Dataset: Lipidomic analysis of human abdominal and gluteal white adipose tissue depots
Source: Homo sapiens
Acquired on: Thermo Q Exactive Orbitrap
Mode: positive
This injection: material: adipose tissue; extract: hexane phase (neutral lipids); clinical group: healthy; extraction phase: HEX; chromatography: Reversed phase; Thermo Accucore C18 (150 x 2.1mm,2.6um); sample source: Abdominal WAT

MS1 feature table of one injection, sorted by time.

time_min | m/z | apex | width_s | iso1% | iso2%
15.05 | 813.659 | 6.6e5 | 16 | 57 | -
15.05 | 808.703 | 6.5e5 | 22 | 60 | -
15.05 | 723.555 | 4.6e5 | 11 | - | -
15.05 | 298.347 | 1.3e5 | 327 | - | -
15.10 | 619.528 | 1.0e6 | 13 | 43 | -
15.10 | 614.573 | 5.0e5 | 16 | - | -
15.10 | 801.600 | 2.2e5 | 13 | - | -
15.10 | 911.726 | 1.5e5 | 16 | - | -
15.10 | 500.396 | 9.5e4 | 54 | - | -
15.10 | 342.869 | 8.5e4 | 13 | - | -
15.10 | 404.301 | 8.3e4 | 49 | - | -
15.14 | 770.630 | 1.5e6 | 13 | 56 | 19
15.14 | 906.260 | 1.2e6 | 13 | 90 | 77
15.14 | 860.735 | 7.3e5 | 67 | 66 | -
15.14 | 775.585 | 7.2e5 | 13 | 57 | -
15.14 | 865.690 | 7.1e5 | 64 | 52 | -
15.14 | 791.560 | 3.1e5 | 13 | - | -
15.14 | 797.649 | 2.0e5 | 13 | - | -
15.14 | 798.659 | 1.9e5 | 35 | - | -
15.14 | 549.488 | 1.4e5 | 16 | - | -
15.14 | 255.160 | 1.0e5 | 51 | - | -
15.19 | 648.630 | 4.9e5 | 13 | - | -
15.19 | 782.687 | 1.6e5 | 57 | - | -
15.19 | 437.363 | 1.4e5 | 13 | - | -
15.19 | 272.945 | 1.1e5 | 308 | - | -
15.19 | 571.461 | 1.1e5 | 19 | - | -
15.23 | 755.561 | 1.4e6 | 19 | 54 | 19
15.23 | 677.513 | 9.3e5 | 13 | - | -
15.23 | 878.745 | 6.7e5 | 29 | 58 | -
15.23 | 909.718 | 3.7e5 | 35 | 44 | -
15.23 | 379.917 | 2.8e5 | 549 | - | -
15.23 | 883.703 | 2.6e5 | 27 | 46 | -
15.23 | 437.876 | 2.5e5 | 668 | - | -
15.23 | 311.930 | 1.8e5 | 573 | - | -
15.23 | 922.771 | 1.4e5 | 35 | - | -
15.28 | 930.777 | 9.5e5 | 24 | 61 | -
15.28 | 822.661 | 5.5e5 | 22 | 57 | 26
15.28 | 935.734 | 4.5e5 | 21 | 67 | -
15.28 | 603.536 | 2.0e5 | 40 | - | -
15.28 | 857.688 | 1.7e5 | 16 | - | -
15.28 | 828.619 | 1.2e5 | 16 | - | -
15.28 | 674.413 | 1.1e5 | 289 | - | -
15.28 | 261.111 | 9.9e4 | 19 | - | -
15.32 | 852.729 | 3.7e5 | 29 | 78 | -
15.32 | 781.577 | 3.4e5 | 29 | - | -
15.32 | 778.656 | 2.5e5 | 43 | 60 | -
15.32 | 575.505 | 1.5e5 | 13 | - | -
15.37 | 628.601 | 1.1e6 | 13 | 42 | -
15.37 | 577.521 | 1.0e6 | 13 | 38 | -
15.37 | 383.316 | 1.0e6 | 19 | 25 | -
15.37 | 904.761 | 8.4e5 | 35 | 60 | -
15.37 | 754.655 | 4.4e5 | 19 | 55 | -
15.37 | 423.200 | 4.0e5 | 215 | - | -
15.37 | 794.687 | 3.6e5 | 22 | 50 | -
15.37 | 1077.832 | 2.9e5 | 11 | 77 | -
15.37 | 816.676 | 1.7e5 | 11 | - | -
15.37 | 281.175 | 1.2e5 | 322 | - | -
15.37 | 313.366 | 1.2e5 | 314 | - | -
15.37 | 469.393 | 1.0e5 | 30 | - | -
15.41 | 912.767 | 5.9e5 | 29 | 55 | -
15.41 | 918.726 | 3.3e5 | 56 | - | -
15.41 | 804.671 | 1.4e5 | 38 | - | -
15.41 | 796.739 | 1.2e5 | 327 | - | -
15.46 | 807.592 | 4.1e5 | 16 | 60 | -
15.46 | 799.643 | 2.1e5 | 16 | - | -
15.46 | 422.882 | 1.7e5 | 167 | - | -
15.46 | 816.618 | 1.5e5 | 11 | - | -
15.50 | 891.706 | 6.6e5 | 72 | 62 | -
15.50 | 768.671 | 2.6e5 | 24 | 78 | -
15.50 | 773.625 | 2.1e5 | 16 | - | -
15.50 | 817.575 | 1.5e5 | 40 | - | -
15.50 | 307.191 | 9.5e4 | 24 | - | -
15.50 | 432.281 | 9.2e4 | 16 | - | -
15.55 | 670.599 | 1.5e6 | 19 | 47 | -
15.55 | 675.555 | 7.8e5 | 32 | 38 | -
15.55 | 886.751 | 7.7e5 | 72 | 58 | -
15.55 | 782.583 | 5.5e5 | 16 | 38 | -
15.55 | 796.646 | 5.3e5 | 13 | 51 | -
15.55 | 836.678 | 4.1e5 | 19 | 54 | -
15.55 | 841.633 | 2.7e5 | 19 | 60 | -
15.55 | 801.602 | 2.1e5 | 13 | - | -
15.55 | 573.851 | 1.5e5 | 324 | - | -
15.55 | 691.529 | 1.4e5 | 24 | - | -
15.55 | 352.247 | 1.2e5 | 30 | - | -
15.55 | 422.327 | 1.1e5 | 27 | - | -
15.55 | 514.411 | 1.0e5 | 27 | - | -
15.55 | 311.258 | 9.4e4 | 35 | - | -
15.59 | 784.646 | 1.6e6 | 19 | 52 | -
15.59 | 789.601 | 9.9e5 | 16 | 58 | -
15.59 | 787.539 | 3.5e5 | 11 | - | -
15.59 | 805.576 | 2.8e5 | 19 | - | -
15.59 | 853.690 | 1.1e5 | 24 | - | -
15.59 | 694.598 | 1.0e5 | 11 | - | -
15.63 | 648.631 | 6.7e5 | 13 | 45 | -
15.63 | 622.615 | 4.5e5 | 13 | - | -
15.63 | 644.597 | 3.3e5 | 11 | - | -
15.63 | 269.227 | 1.7e5 | 14 | - | -
15.68 | 846.662 | 9.1e5 | 13 | 63 | -
15.68 | 851.617 | 4.7e5 | 13 | - | -
15.68 | 342.373 | 1.0e5 | 29 | - | -
